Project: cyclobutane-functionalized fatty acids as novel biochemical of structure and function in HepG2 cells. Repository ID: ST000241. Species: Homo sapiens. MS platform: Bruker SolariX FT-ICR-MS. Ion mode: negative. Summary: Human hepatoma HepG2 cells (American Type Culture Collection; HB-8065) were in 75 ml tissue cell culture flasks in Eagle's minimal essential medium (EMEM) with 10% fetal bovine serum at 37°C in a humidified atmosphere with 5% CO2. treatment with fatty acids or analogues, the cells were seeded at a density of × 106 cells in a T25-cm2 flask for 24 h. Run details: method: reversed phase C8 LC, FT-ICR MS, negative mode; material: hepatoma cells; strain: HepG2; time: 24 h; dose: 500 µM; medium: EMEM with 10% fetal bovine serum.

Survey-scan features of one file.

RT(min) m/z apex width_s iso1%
44.97 747.549 1.6e5 8 -
45.04 1425.912 4.3e5 109 -
45.22 747.548 1.5e5 26 -
45.28 1427.918 2.0e5 86 -
45.46 793.515 1.5e5 92 -
45.49 844.509 2.2e5 11 -
45.57 1399.900 3.7e5 108 -
45.61 1401.906 1.7e5 55 -
45.68 1426.916 3.9e5 107 -
45.71 1452.930 2.1e5 30 -
45.76 747.548 1.8e5 22 -
45.91 1400.903 3.2e5 108 -
45.97 671.068 1.9e5 21 -
46.55 807.574 1.5e5 37 -
47.48 1426.914 1.8e5 17 -
47.78 671.068 1.4e5 28 -
47.91 1425.912 1.6e5 27 -
47.96 1400.904 1.9e5 32 -
48.24 778.532 1.5e5 7 -
49.05 807.574 1.4e5 44 -
49.37 1454.945 1.6e5 11 -
49.48 1453.942 1.9e5 38 -
49.94 1454.947 1.8e5 28 -
50.12 671.067 2.0e5 18 -
50.96 1454.948 2.0e5 6 -
51.02 1453.944 2.0e5 46 -
51.06 1428.930 4.2e5 30 -
51.08 1454.947 1.5e5 9 -
51.11 1429.933 2.6e5 13 38
51.14 1427.927 4.2e5 28 -
51.14 1402.920 1.7e5 19 -
51.18 776.544 1.8e5 47 -
51.20 874.554 1.6e5 31 -
51.21 776.507 1.9e5 28 54
51.21 1401.917 1.9e5 30 -
51.23 803.543 9.6e5 44 -
51.23 844.509 4.4e5 25 46
51.24 870.523 3.0e5 31 56
51.27 802.540 1.8e6 50 -
51.27 855.571 3.8e5 46 -
51.29 751.515 3.2e5 39 -
51.29 747.548 2.5e5 48 -
51.30 830.559 2.8e5 31 -
51.30 808.578 2.1e5 20 -
51.30 912.493 1.5e5 34 -
51.32 776.526 2.3e6 47 47
51.32 804.543 2.8e5 36 -
51.32 896.537 2.5e5 30 -
51.33 750.511 6.0e5 42 -
51.33 832.586 5.2e5 33 -
51.33 858.655 1.8e5 42 -
51.35 858.600 2.4e5 28 -
51.36 802.520 1.7e5 47 -
51.36 938.507 1.5e5 24 -
51.39 833.589 2.7e5 27 -
51.45 828.554 1.6e6 48 -
51.47 827.083 1.9e5 82 46
51.48 854.568 6.9e5 44 -
51.51 829.557 8.8e5 48 -
51.53 804.560 2.1e5 40 -
51.53 776.507 1.5e5 12 -
51.54 857.652 2.6e5 43 -
51.54 981.099 1.5e5 80 -
51.56 806.571 1.0e6 46 -
51.56 828.495 1.8e5 20 -
51.57 793.523 1.6e5 34 -
51.59 749.564 3.1e5 42 -
51.59 854.509 1.9e5 20 -
51.60 671.068 1.9e5 42 -
51.63 792.520 3.1e5 28 -
51.64 807.574 5.3e5 45 -
51.69 750.567 2.0e5 24 -
51.90 194.927 1.5e5 15 -
54.41 671.067 1.6e5 26 -
55.72 827.082 1.5e5 55 -
56.14 981.099 1.4e5 5 -
58.95 981.098 1.6e5 20 -
